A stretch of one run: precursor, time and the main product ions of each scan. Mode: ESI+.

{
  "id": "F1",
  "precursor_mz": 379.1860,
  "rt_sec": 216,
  "mz_array": [123.1161,166.0512,177.0889,178.0491,179.0514,192.0654,202.1068,220.0971,221.0994,234.1129,235.1147,248.0899,311.1884,331.2093],
  "intensity_array": [2,13,2,27,2,2,3,100,11,55,6,2,2,2]
}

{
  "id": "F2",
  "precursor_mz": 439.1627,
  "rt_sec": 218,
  "mz_array": [102.0941,195.0706,213.0821,216.1220,221.0478,231.0910,239.0587,240.0598,257.0695,258.0739,275.0807,276.0859,298.0948,439.1570],
  "intensity_array": [2,3,3,3,4,4,19,2,48,6,100,12,2,3]
}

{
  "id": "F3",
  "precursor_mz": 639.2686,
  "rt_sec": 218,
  "mz_array": [213.1244,231.0922,239.0576,240.0630,257.0691,258.0724,275.0801,276.0820,277.0793,439.1624,440.1647,441.1660,457.1798,602.0214],
  "intensity_array": [2,2,10,1,31,2,100,9,2,62,14,2,1,1]
}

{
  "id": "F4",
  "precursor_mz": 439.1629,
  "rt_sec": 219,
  "mz_array": [102.0935,123.1181,202.1086,216.1254,221.0467,239.0571,257.0693,258.0721,275.0796,276.0844,277.0769,284.1850,285.1847,293.0829],
  "intensity_array": [8,7,12,9,6,20,59,5,100,16,4,4,3,3]
}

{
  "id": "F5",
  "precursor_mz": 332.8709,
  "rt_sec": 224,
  "mz_array": [99.0453,102.0959,123.1194,143.0980,145.0499,176.0948,184.1046,202.1079,216.1246,228.1293,245.1569,246.1464,284.1900,324.2061],
  "intensity_array": [13,12,40,16,26,8,13,100,81,11,9,9,9,8]
}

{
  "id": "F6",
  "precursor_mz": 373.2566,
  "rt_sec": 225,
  "mz_array": [145.0499,162.1088,166.0510,167.9398,186.1015,202.1049,206.1704,218.0918,247.9339,270.9781,311.9493,332.9372,355.9510,373.2548],
  "intensity_array": [3,4,4,3,3,4,3,3,3,4,4,3,8,100]
}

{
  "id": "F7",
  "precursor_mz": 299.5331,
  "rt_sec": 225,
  "mz_array": [102.0941,115.0431,116.1094,123.1185,145.0520,159.0667,202.1082,203.1038,203.1274,216.1256,217.1248,227.1393,258.1760,297.1655],
  "intensity_array": [9,8,26,44,32,8,100,9,8,39,12,13,12,9]
}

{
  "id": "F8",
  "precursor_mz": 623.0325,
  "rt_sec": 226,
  "mz_array": [289.9423,331.9536,351.9598,393.9702,413.9770,415.9734,455.9872,457.9812,475.9941,477.9895,540.0066,541.0076,558.0176,623.0334],
  "intensity_array": [7,12,10,23,15,13,22,7,24,41,100,12,36,94]
}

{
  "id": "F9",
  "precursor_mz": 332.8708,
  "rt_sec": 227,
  "mz_array": [102.0978,123.1188,124.1244,143.0946,145.0498,146.0554,159.0623,160.0617,202.1072,216.1251,217.1282,227.1379,245.1532,324.2151],
  "intensity_array": [9,15,9,10,25,9,16,8,100,65,8,9,17,11]
}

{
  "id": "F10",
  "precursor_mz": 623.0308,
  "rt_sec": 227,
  "mz_array": [289.9439,331.9527,351.9605,393.9706,413.9759,415.9728,455.9879,457.9841,475.9943,477.9896,540.0065,541.0091,558.0177,623.0331],
  "intensity_array": [7,11,9,21,15,14,21,6,24,36,100,11,35,94]
}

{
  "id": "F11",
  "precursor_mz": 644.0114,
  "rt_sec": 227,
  "mz_array": [173.1119,213.1223,214.1264,253.0842,268.0865,290.0092,393.9736,582.0146,602.0203,603.0211,603.0551,637.9609,639.9739,644.0142],
  "intensity_array": [8,30,10,9,10,8,10,11,100,9,11,10,13,79]
}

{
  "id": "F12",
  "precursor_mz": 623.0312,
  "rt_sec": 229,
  "mz_array": [289.9435,331.9522,351.9582,393.9689,413.9759,415.9718,455.9858,457.9838,475.9933,477.9883,540.0057,541.0090,558.0165,623.0318],
  "intensity_array": [6,14,8,22,13,13,21,6,25,40,100,11,33,100]
}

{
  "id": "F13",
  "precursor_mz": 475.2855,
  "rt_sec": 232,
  "mz_array": [143.0732,183.0818,207.0500,217.0976,261.1277,262.1439,275.1092,276.1141,337.1890,373.0360,457.2748,458.2378,458.2882,475.2867],
  "intensity_array": [4,4,4,5,8,4,83,7,4,5,46,4,9,100]
}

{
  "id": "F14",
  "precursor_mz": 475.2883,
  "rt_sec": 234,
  "mz_array": [111.0355,183.0832,221.0717,261.1300,262.1330,275.1091,276.1168,309.0993,331.2220,399.2668,457.2788,458.2783,473.2849,475.2851],
  "intensity_array": [4,4,4,24,6,39,7,4,5,4,39,12,5,100]
}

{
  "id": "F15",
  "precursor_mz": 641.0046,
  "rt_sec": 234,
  "mz_array": [111.0983,133.1009,193.0621,391.1498,517.9991,532.6984,539.9910,575.2057,602.0236,603.0228,619.2166,622.0379,624.9609,641.0102],
  "intensity_array": [4,4,4,4,5,4,6,4,100,5,4,4,4,13]
}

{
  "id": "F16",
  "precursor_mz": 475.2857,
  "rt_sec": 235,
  "mz_array": [217.1054,261.1259,275.1109,276.1152,383.2131,399.2750,417.2803,439.2699,440.2590,441.2679,457.2757,458.2776,459.2874,475.2884],
  "intensity_array": [2,3,88,9,2,2,3,13,3,1,57,17,1,100]
}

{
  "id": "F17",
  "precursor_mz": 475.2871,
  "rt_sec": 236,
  "mz_array": [217.1052,275.1106,276.1123,381.2622,399.2717,417.2833,439.2672,440.2684,441.2727,457.2763,458.2810,459.2812,475.2878],
  "intensity_array": [2,100,9,1,3,3,19,4,1,55,13,2,86]
}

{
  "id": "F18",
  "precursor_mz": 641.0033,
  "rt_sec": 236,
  "mz_array": [164.1127,311.9762,317.1570,401.1341,422.9788,455.1881,455.9813,540.0169,541.1138,581.9955,599.3341,602.0227,603.0405,641.0021],
  "intensity_array": [5,5,4,5,5,5,5,4,6,4,5,100,14,9]
}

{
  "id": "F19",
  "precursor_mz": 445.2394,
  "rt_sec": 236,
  "mz_array": [145.1095,202.1088,228.1290,231.0809,240.1568,274.1620,313.2009,387.2379,388.2465,406.1423,409.2142,427.2176,428.2345,445.2364],
  "intensity_array": [5,21,5,48,11,5,5,9,5,5,8,13,7,100]
}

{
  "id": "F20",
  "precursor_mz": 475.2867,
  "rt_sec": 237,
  "mz_array": [131.0524,217.1093,261.1298,275.1110,276.1142,399.2751,417.2806,418.2804,439.2632,440.2698,457.2753,458.2822,459.2915,475.2881],
  "intensity_array": [2,3,4,100,11,2,6,2,14,4,43,11,3,80]
}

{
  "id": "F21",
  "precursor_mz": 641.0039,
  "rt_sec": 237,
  "mz_array": [130.0673,184.1703,187.0589,196.0545,337.1856,413.2113,517.9911,520.0079,540.0148,582.0375,602.0188,602.9713,603.0217,641.0028],
  "intensity_array": [7,6,7,6,7,7,12,8,8,8,100,9,25,32]
}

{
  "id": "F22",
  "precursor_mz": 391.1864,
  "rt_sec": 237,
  "mz_array": [102.0917,164.0346,166.0519,178.0507,192.0646,194.0455,202.1044,222.0364,232.0966,234.1124,250.1036,278.1040,279.1076,389.2475],
  "intensity_array": [12,22,30,77,26,12,21,32,57,100,10,23,12,43]
}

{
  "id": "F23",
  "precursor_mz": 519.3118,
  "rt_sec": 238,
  "mz_array": [149.1349,166.1570,202.1110,256.1849,261.1392,319.1359,320.1394,443.2819,461.3271,483.3036,501.3040,502.3011,503.3031,519.3126],
  "intensity_array": [3,3,4,3,7,83,10,3,3,7,51,12,5,100]
}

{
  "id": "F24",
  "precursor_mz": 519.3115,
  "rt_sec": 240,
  "mz_array": [261.1269,319.1349,320.1429,321.1364,427.2216,443.2977,461.3035,483.2913,484.2920,501.3002,502.3065,503.3094,517.3096,519.3144],
  "intensity_array": [2,67,5,2,2,2,3,18,4,35,10,2,2,100]
}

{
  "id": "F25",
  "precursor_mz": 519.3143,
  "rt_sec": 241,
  "mz_array": [110.0717,116.1121,202.1145,208.0742,261.1281,319.1354,320.1393,445.2396,461.3141,483.3012,484.2888,501.3035,502.3048,519.3132],
  "intensity_array": [4,4,5,3,10,69,15,4,8,4,3,22,8,100]
}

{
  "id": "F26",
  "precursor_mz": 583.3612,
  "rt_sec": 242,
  "mz_array": [123.1185,159.0662,166.1565,176.0892,202.1086,213.1236,216.1225,217.1283,232.0931,234.1137,262.1079,369.2375,370.2407,583.3551],
  "intensity_array": [15,13,7,7,15,32,100,15,14,15,7,61,10,13]
}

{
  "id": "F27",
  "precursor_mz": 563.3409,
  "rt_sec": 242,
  "mz_array": [102.0917,162.0555,305.1562,363.1629,364.1627,365.1663,471.2638,505.3327,527.3143,528.3306,545.3304,546.3326,547.3422,563.3423],
  "intensity_array": [3,2,3,71,10,2,2,7,25,5,56,20,5,100]
}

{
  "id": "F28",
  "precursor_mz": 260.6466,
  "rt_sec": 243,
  "mz_array": [107.0515,107.0879,126.0261,127.0319,145.1045,152.0071,170.0761,177.1282,185.0985,186.1045,202.1079,229.0873,230.0952,235.1326],
  "intensity_array": [24,7,20,17,9,12,25,30,100,43,15,15,12,31]
}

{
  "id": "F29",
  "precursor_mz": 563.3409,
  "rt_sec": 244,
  "mz_array": [123.0989,158.1117,238.0184,281.0668,294.2120,318.0386,326.0833,344.1157,363.1612,364.1621,474.2332,527.3207,545.3280,563.3455],
  "intensity_array": [7,9,7,13,9,7,8,11,48,10,8,19,33,100]
}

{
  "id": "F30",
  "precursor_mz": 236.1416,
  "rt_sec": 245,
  "mz_array": [97.0680,124.1129,125.0186,125.1035,136.0542,137.0543,138.0520,142.1244,143.1301,176.8842,177.0947,208.9701,229.9386,236.1448],
  "intensity_array": [7,7,4,5,55,5,8,100,12,5,5,6,6,9]
}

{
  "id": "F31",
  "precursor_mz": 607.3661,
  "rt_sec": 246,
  "mz_array": [187.0352,211.1501,264.0821,298.1908,332.9295,349.1821,407.1854,408.1901,442.8084,471.1938,531.3578,549.3722,589.3545,607.3671],
  "intensity_array": [5,5,4,5,5,6,23,11,5,5,5,5,27,100]
}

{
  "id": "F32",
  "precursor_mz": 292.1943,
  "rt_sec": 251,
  "mz_array": [102.0934,123.1189,145.0508,159.0617,202.1086,216.1229,225.0395,227.1395,228.1273,236.1292,243.0532,245.1478,258.1740,277.1574],
  "intensity_array": [10,35,22,12,100,25,9,24,9,7,14,7,8,8]
}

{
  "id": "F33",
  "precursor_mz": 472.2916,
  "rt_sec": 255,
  "mz_array": [99.0467,101.0265,102.0930,123.1150,145.0513,159.0654,201.1093,216.1224,242.1393,258.1707,259.1753,275.1075,457.2744,472.2924],
  "intensity_array": [7,15,8,12,11,23,18,100,10,97,15,14,8,8]
}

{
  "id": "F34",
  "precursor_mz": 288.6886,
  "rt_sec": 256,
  "mz_array": [99.0461,102.0876,107.0526,123.1160,145.0500,162.0836,171.1215,184.1302,184.1837,193.1285,202.1073,209.0288,259.1589,284.1819],
  "intensity_array": [4,5,6,11,19,7,4,6,4,4,100,4,5,7]
}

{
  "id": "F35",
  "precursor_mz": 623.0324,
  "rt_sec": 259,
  "mz_array": [331.9528,351.9593,353.9556,393.9702,413.9759,415.9724,455.9856,457.9826,475.9943,477.9893,540.0060,541.0090,558.0170,623.0323],
  "intensity_array": [12,9,6,26,15,15,18,7,24,40,100,12,31,100]
}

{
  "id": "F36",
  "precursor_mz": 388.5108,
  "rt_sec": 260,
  "mz_array": [102.0937,126.0598,133.9829,145.0461,149.0255,202.1089,216.1350,243.1362,258.1515,266.0854,268.0963,269.1047,296.0972,324.2243],
  "intensity_array": [9,7,7,17,9,30,9,7,9,10,100,8,12,14]
}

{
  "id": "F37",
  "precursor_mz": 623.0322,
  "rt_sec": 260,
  "mz_array": [289.9431,331.9549,351.9600,393.9710,413.9767,415.9738,455.9865,457.9821,475.9939,477.9896,540.0066,541.0115,558.0175,623.0321],
  "intensity_array": [9,11,10,22,16,14,20,5,20,38,100,10,35,88]
}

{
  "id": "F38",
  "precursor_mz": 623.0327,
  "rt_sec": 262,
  "mz_array": [289.9437,331.9529,351.9605,393.9696,413.9767,415.9723,455.9871,457.9820,475.9926,477.9890,540.0061,541.0101,558.0167,623.0317],
  "intensity_array": [6,11,8,21,16,15,21,6,21,40,94,11,38,100]
}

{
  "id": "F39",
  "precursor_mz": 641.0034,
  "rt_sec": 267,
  "mz_array": [132.0730,227.0672,268.0963,269.0995,290.0838,296.0932,337.2001,348.1761,518.0010,523.0016,562.0140,602.0231,603.0141,622.0402],
  "intensity_array": [6,5,12,7,8,12,6,6,14,5,5,100,22,7]
}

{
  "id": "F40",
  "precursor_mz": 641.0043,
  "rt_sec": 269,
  "mz_array": [102.0479,175.0511,268.0977,296.0948,297.0883,362.0052,403.2078,409.1761,410.1797,452.9057,577.6013,602.0215,603.0262,641.0123],
  "intensity_array": [7,6,14,26,11,6,6,12,20,7,6,100,13,23]
}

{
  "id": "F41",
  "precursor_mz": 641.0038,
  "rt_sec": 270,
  "mz_array": [113.0987,115.0344,201.0099,217.1271,247.0789,269.1047,297.0872,301.1543,410.1870,600.9885,601.9620,602.0233,603.0272,637.9791],
  "intensity_array": [7,6,6,7,9,6,11,7,6,7,9,100,17,7]
}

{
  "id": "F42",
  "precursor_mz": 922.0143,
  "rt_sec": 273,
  "mz_array": [157.1066,174.0512,175.0337,178.0525,218.1357,268.0992,316.9800,337.2708,548.2981,563.1413,581.3970,622.0479,687.9968,922.0159],
  "intensity_array": [6,7,7,6,7,7,7,8,6,6,6,12,6,100]
}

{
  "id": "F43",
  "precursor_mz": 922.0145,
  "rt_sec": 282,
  "mz_array": [178.0542,183.1183,186.1066,217.0812,239.0730,258.1534,299.1214,301.0685,301.1347,321.1581,483.3029,552.1662,622.0073,922.0179],
  "intensity_array": [6,6,12,6,6,6,8,9,6,6,6,6,6,100]
}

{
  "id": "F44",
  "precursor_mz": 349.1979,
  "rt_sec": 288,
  "mz_array": [97.1043,102.0939,109.0686,117.9941,118.0682,187.0139,202.1053,231.0972,249.1086,250.1102,302.2072,330.0960,333.1754,349.1985],
  "intensity_array": [5,7,6,6,6,5,34,9,100,9,6,6,13,92]
}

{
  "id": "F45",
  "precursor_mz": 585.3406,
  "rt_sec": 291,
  "mz_array": [115.0391,123.1162,145.0499,202.1087,216.1240,298.1997,324.2141,331.1831,371.2180,372.2152,373.2184,397.2265,558.0142,585.3373],
  "intensity_array": [15,27,15,75,68,10,29,17,100,12,9,10,10,21]
}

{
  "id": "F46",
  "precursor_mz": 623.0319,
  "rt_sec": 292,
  "mz_array": [289.9424,331.9519,351.9595,393.9691,413.9746,415.9730,455.9864,457.9835,475.9936,477.9890,540.0054,541.0108,558.0167,623.0312],
  "intensity_array": [6,14,8,23,15,14,22,5,26,40,92,11,36,100]
}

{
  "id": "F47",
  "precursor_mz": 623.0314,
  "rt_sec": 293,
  "mz_array": [289.9419,331.9548,351.9601,353.9542,393.9719,413.9759,415.9744,455.9872,475.9936,477.9891,540.0059,541.0092,558.0175,623.0320],
  "intensity_array": [10,13,8,6,25,17,13,21,26,39,100,10,34,90]
}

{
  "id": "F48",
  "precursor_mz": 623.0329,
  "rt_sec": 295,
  "mz_array": [289.9442,331.9526,351.9593,393.9702,413.9767,415.9726,455.9881,457.9807,475.9933,477.9897,540.0065,541.0103,558.0182,623.0334],
  "intensity_array": [6,10,8,22,15,15,21,7,22,41,99,14,33,100]
}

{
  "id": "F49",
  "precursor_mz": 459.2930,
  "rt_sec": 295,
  "mz_array": [102.0937,217.1085,275.1102,276.1112,285.1717,298.1585,325.2119,383.2671,387.2047,401.2935,441.2795,442.2866,457.2799,459.2863],
  "intensity_array": [7,10,100,7,5,4,5,4,5,7,67,14,5,21]
}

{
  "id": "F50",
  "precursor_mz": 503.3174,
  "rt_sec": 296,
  "mz_array": [184.0917,213.0404,261.1304,262.1309,319.1353,320.1376,321.1367,390.1829,427.3108,445.3152,485.3064,486.3122,487.3158,503.3190],
  "intensity_array": [2,2,11,2,100,19,3,2,3,8,76,22,5,68]
}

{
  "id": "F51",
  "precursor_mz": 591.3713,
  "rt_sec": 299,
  "mz_array": [152.0607,313.2125,349.1794,407.1884,408.1929,409.1951,515.3591,533.3689,534.3749,573.3618,574.3673,575.3714,589.3585,591.3732],
  "intensity_array": [1,1,2,22,4,1,4,5,1,37,11,3,1,100]
}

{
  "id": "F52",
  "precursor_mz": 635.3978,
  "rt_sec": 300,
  "mz_array": [171.1060,178.0889,353.1700,365.1628,451.1762,451.2189,452.2150,559.3932,577.3969,617.3858,618.3901,619.3940,633.3799,635.3986],
  "intensity_array": [1,1,1,2,1,10,3,1,3,26,7,3,2,100]
}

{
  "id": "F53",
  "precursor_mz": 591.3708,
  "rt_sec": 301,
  "mz_array": [120.0818,222.1382,349.1844,407.1894,408.1965,515.3559,533.3636,534.3694,573.2676,573.3633,574.3654,575.3728,589.3488,591.3729],
  "intensity_array": [1,1,4,26,2,5,6,1,1,47,12,4,1,100]
}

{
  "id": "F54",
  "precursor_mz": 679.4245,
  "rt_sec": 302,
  "mz_array": [111.0722,282.9500,331.1910,351.1797,365.1635,369.2038,387.1439,483.1635,495.2374,621.4194,661.4109,662.4171,677.3956,679.4237],
  "intensity_array": [1,1,1,1,2,1,1,1,4,5,20,6,1,100]
}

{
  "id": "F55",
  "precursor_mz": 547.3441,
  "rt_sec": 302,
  "mz_array": [124.0876,130.1011,176.0819,189.0080,270.9240,305.1536,363.1631,364.1617,373.0639,489.3311,494.0086,529.3307,530.3358,547.3423],
  "intensity_array": [5,5,5,5,5,5,83,22,7,5,6,45,21,100]
}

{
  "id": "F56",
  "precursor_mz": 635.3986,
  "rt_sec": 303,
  "mz_array": [247.0853,341.1725,386.2171,393.2086,451.2149,452.2180,469.2155,559.3795,577.3954,578.4128,617.3868,618.3915,619.3863,635.3970],
  "intensity_array": [1,1,1,2,10,3,1,1,2,1,27,9,2,100]
}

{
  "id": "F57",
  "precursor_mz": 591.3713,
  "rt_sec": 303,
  "mz_array": [107.0322,123.1204,191.0504,219.1591,285.1397,333.7121,349.1869,407.1879,408.1874,515.3436,533.3708,573.3657,574.3733,591.3748],
  "intensity_array": [3,4,3,2,3,3,6,18,3,3,10,34,8,100]
}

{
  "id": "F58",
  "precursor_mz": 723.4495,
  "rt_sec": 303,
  "mz_array": [134.9612,163.1502,236.1499,281.9295,289.0530,355.1812,385.2631,454.7099,533.9159,539.2712,622.0353,705.4425,721.4292,723.4490],
  "intensity_array": [3,3,3,3,3,3,3,3,3,3,4,13,3,100]
}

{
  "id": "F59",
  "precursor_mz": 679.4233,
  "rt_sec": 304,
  "mz_array": [184.0753,275.0545,437.2321,495.2439,496.2505,603.4099,604.4001,617.9628,621.4226,661.4122,662.4164,663.4188,677.4326,679.4247],
  "intensity_array": [1,1,1,6,2,2,1,1,4,19,7,2,1,100]
}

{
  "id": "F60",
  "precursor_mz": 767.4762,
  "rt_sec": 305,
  "mz_array": [123.0456,157.1094,178.0150,195.0940,305.1300,440.0780,479.0706,583.2805,622.0456,624.2396,632.0452,686.0088,749.4679,767.4785],
  "intensity_array": [4,4,4,4,4,4,4,7,8,4,4,4,6,100]
}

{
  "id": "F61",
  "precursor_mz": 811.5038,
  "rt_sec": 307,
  "mz_array": [111.1138,116.9907,160.9454,175.0874,331.1333,351.1497,602.0494,610.9818,627.3254,764.0151,793.4914,794.4831,795.5017,811.5032],
  "intensity_array": [3,4,6,5,3,4,4,3,6,4,8,5,6,100]
}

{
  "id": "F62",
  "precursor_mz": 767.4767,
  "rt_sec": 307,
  "mz_array": [110.0681,120.0841,163.0775,177.1144,178.0947,184.0770,328.1111,335.2233,356.9286,447.1254,453.1908,749.4383,749.4827,767.4764],
  "intensity_array": [5,5,6,6,6,6,5,14,6,5,16,6,11,100]
}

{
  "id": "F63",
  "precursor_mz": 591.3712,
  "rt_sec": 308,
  "mz_array": [202.1078,226.0218,281.1322,304.0327,333.2050,349.1638,367.1671,385.1816,392.2869,407.1778,432.1000,533.3965,573.3491,591.3753],
  "intensity_array": [7,5,5,5,8,13,5,5,5,16,5,5,5,100]
}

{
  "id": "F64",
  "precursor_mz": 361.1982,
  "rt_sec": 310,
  "mz_array": [102.0911,124.1228,144.0805,145.0518,199.1484,202.1076,216.1269,261.1427,279.0477,293.1124,329.1679,333.2112,348.1649,361.1961],
  "intensity_array": [8,6,6,9,8,10,7,7,6,7,7,7,6,100]
}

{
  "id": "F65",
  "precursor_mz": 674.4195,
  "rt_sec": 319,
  "mz_array": [186.0723,201.0930,202.0969,203.0922,244.0748,245.0828,246.0894,247.0875,248.0859,347.1818,349.1957,367.1769],
  "intensity_array": [5,15,2,1,1,100,15,4,1,1,1,2]
}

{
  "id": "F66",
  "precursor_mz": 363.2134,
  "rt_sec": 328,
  "mz_array": [99.0810,102.0919,159.0527,193.1411,202.1081,217.0754,249.1047,316.0786,331.1512,331.1888,339.2142,347.1534,359.2547,363.2123],
  "intensity_array": [3,3,3,3,4,3,10,3,3,10,3,5,3,100]
}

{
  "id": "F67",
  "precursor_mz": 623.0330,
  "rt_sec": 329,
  "mz_array": [289.9420,331.9547,351.9592,393.9706,413.9727,415.9698,455.9855,457.9856,475.9963,477.9899,540.0078,541.0127,558.0197,623.0375],
  "intensity_array": [8,12,13,24,14,17,20,7,24,41,98,14,33,100]
}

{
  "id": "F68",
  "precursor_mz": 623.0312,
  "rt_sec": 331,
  "mz_array": [289.9453,331.9537,351.9601,393.9719,413.9772,415.9739,455.9867,457.9839,475.9950,477.9908,540.0065,541.0102,558.0185,623.0335],
  "intensity_array": [8,11,9,21,14,14,20,5,23,39,100,11,33,97]
}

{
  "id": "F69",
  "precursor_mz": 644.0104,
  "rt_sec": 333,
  "mz_array": [175.1174,186.1098,188.1042,288.9997,305.2060,331.1896,332.1900,333.2036,335.2190,336.2380,337.2305,353.1597,602.0290,644.0139],
  "intensity_array": [7,9,9,9,7,100,54,11,65,14,8,7,17,23]
}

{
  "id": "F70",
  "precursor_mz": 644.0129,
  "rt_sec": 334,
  "mz_array": [133.1014,173.1166,331.1868,332.1913,333.1973,334.2199,335.2219,336.2248,347.1653,369.1922,389.2501,399.2391,415.3086,461.1814],
  "intensity_array": [5,4,100,55,31,7,59,15,5,5,4,4,7,4]
}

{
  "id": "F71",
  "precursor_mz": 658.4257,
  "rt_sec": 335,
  "mz_array": [185.1022,186.1084,230.0949,231.1061,331.1845,332.1922,347.1548,348.1548,353.1769,365.1648,366.1624,367.1764,578.4083,579.4169],
  "intensity_array": [32,72,100,19,21,20,32,27,25,69,26,18,35,18]
}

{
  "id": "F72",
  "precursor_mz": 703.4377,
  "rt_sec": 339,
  "mz_array": [139.1179,353.1595,355.1711,362.2007,363.2115,364.2137,403.0848,413.1716,539.3036,547.4936,601.9985,644.0015,687.3391,701.3643],
  "intensity_array": [5,5,5,8,100,45,5,5,8,6,5,5,6,17]
}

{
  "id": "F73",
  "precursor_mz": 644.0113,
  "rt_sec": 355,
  "mz_array": [127.0352,129.0304,135.1180,185.0946,186.1067,187.1089,188.1008,230.0958,231.0990,232.0896,367.1790,377.3258,598.4391,644.0184],
  "intensity_array": [26,5,4,8,76,14,8,100,18,10,6,8,8,12]
}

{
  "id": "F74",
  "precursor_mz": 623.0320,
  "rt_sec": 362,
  "mz_array": [289.9431,331.9541,351.9606,393.9706,413.9786,415.9738,455.9884,457.9835,475.9913,477.9887,540.0061,541.0113,558.0168,623.0321],
  "intensity_array": [7,8,9,20,14,14,18,6,23,35,100,10,29,98]
}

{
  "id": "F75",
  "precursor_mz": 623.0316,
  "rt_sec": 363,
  "mz_array": [289.9433,331.9536,351.9600,393.9709,413.9765,415.9726,455.9870,457.9834,475.9928,477.9897,540.0059,541.0112,558.0170,623.0329],
  "intensity_array": [7,11,10,21,15,12,18,7,22,38,100,11,29,97]
}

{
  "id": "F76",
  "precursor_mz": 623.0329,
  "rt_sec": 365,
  "mz_array": [289.9424,331.9536,351.9607,393.9698,413.9771,415.9709,455.9848,475.9930,477.9894,478.9908,540.0057,541.0101,558.0157,623.0318],
  "intensity_array": [5,11,10,20,11,13,19,24,37,5,99,11,37,100]
}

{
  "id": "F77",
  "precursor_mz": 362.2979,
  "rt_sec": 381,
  "mz_array": [102.0921,103.1002,123.1165,140.1403,145.0483,162.0759,184.1749,202.1059,283.2640,284.1814,284.2650,302.1949,340.3217,341.3244],
  "intensity_array": [39,9,67,11,9,11,9,32,100,8,23,65,75,17]
}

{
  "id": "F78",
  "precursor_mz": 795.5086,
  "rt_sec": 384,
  "mz_array": [103.0434,134.0908,137.0651,173.0469,222.1410,369.1228,403.1757,514.2632,627.3140,729.4262,737.5015,766.2706,793.4209,795.5074],
  "intensity_array": [1,1,1,1,1,1,1,1,1,1,1,1,1,100]
}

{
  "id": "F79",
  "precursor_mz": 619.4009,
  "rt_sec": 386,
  "mz_array": [331.9546,351.9610,353.9563,393.9701,413.9748,415.9698,451.2154,455.9882,475.9932,477.9881,540.0066,541.0123,558.0174,619.4024],
  "intensity_array": [11,6,5,19,12,11,9,18,18,35,100,6,33,92]
}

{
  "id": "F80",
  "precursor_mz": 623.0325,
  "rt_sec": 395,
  "mz_array": [289.9436,331.9539,351.9602,393.9688,413.9762,415.9737,455.9871,457.9832,475.9921,477.9894,540.0066,541.0074,558.0169,623.0319],
  "intensity_array": [7,11,10,21,12,13,20,6,20,41,98,10,39,100]
}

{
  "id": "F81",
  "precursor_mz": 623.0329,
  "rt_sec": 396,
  "mz_array": [289.9424,331.9526,351.9598,393.9706,413.9774,415.9736,455.9872,457.9825,475.9921,477.9887,540.0053,541.0112,558.0173,623.0325],
  "intensity_array": [7,12,10,22,17,14,20,6,25,37,100,12,35,90]
}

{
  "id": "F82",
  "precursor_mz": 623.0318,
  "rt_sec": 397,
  "mz_array": [289.9450,331.9541,351.9594,393.9709,413.9790,415.9725,455.9877,457.9829,475.9950,477.9901,540.0070,541.0087,558.0182,623.0328],
  "intensity_array": [7,14,11,24,14,17,19,7,25,40,100,11,37,92]
}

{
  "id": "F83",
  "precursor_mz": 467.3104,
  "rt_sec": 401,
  "mz_array": [133.0862,140.1378,177.1114,228.1191,240.1551,268.1792,273.0533,312.1928,318.1115,421.1917,422.3209,437.2943,450.8285,467.3123],
  "intensity_array": [5,4,4,5,5,5,4,4,4,4,4,5,5,100]
}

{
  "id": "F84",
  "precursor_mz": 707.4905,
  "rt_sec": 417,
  "mz_array": [184.0782,219.1129,222.9092,230.1377,268.1013,277.2126,301.2122,326.3246,352.2725,377.2706,378.2686,398.2351,519.2631,707.4924],
  "intensity_array": [7,5,5,5,5,5,5,5,5,5,7,5,6,100]
}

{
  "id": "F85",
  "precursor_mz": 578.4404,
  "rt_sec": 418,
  "mz_array": [102.0940,123.1195,307.2642,308.2657,324.2931,364.3198,365.3246,366.3291,390.3365,519.2566,520.2620,575.4116,576.4180,578.4479],
  "intensity_array": [8,10,29,6,3,100,22,4,7,20,9,48,34,10]
}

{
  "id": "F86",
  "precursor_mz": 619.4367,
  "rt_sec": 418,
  "mz_array": [289.9424,331.9539,351.9587,393.9697,413.9761,415.9709,455.9886,457.9810,475.9928,477.9883,540.0057,541.0109,558.0175,619.4383],
  "intensity_array": [8,8,8,23,13,13,22,8,21,41,100,8,30,85]
}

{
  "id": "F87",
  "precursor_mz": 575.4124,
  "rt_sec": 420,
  "mz_array": [102.0956,123.1137,169.1054,251.0475,255.1612,307.2629,363.1750,364.3189,365.3123,463.0882,519.2598,520.2636,567.2757,575.4139],
  "intensity_array": [1,2,1,1,1,5,1,9,1,1,10,3,1,100]
}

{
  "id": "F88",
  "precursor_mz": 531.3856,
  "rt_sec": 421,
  "mz_array": [143.1218,179.0741,231.1380,251.0466,307.1094,308.1075,363.1120,363.1716,364.1739,381.1807,419.2317,475.2971,514.2977,531.3864],
  "intensity_array": [1,1,1,21,29,2,2,43,3,1,7,2,1,100]
}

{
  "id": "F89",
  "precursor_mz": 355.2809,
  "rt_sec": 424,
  "mz_array": [95.0924,100.1123,101.0275,123.1160,173.0810,258.1665,296.3285,297.3341,298.3292,311.2969,312.2992,338.3772,339.3776,355.2815],
  "intensity_array": [4,4,3,8,3,15,23,5,3,19,4,65,18,100]
}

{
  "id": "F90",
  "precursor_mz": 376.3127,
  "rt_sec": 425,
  "mz_array": [102.0911,123.1184,124.1252,202.1100,251.1749,258.1691,302.1990,303.1997,311.2938,312.3029,341.3186,368.3535,369.3535,374.3030],
  "intensity_array": [29,46,5,7,9,5,36,7,71,9,5,100,24,29]
}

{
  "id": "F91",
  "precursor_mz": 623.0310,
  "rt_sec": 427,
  "mz_array": [289.9414,331.9517,351.9589,393.9691,413.9763,415.9718,455.9847,457.9849,475.9923,477.9890,540.0038,541.0084,558.0148,623.0311],
  "intensity_array": [7,10,7,25,14,12,17,6,22,36,100,14,27,89]
}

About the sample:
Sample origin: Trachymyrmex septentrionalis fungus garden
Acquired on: maXis
Sample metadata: extract: dichloromethane:methanol 2:1; method: C18 reversed phase, ESI positive, maXis Q-TOF; material: fungus garden
Dataset: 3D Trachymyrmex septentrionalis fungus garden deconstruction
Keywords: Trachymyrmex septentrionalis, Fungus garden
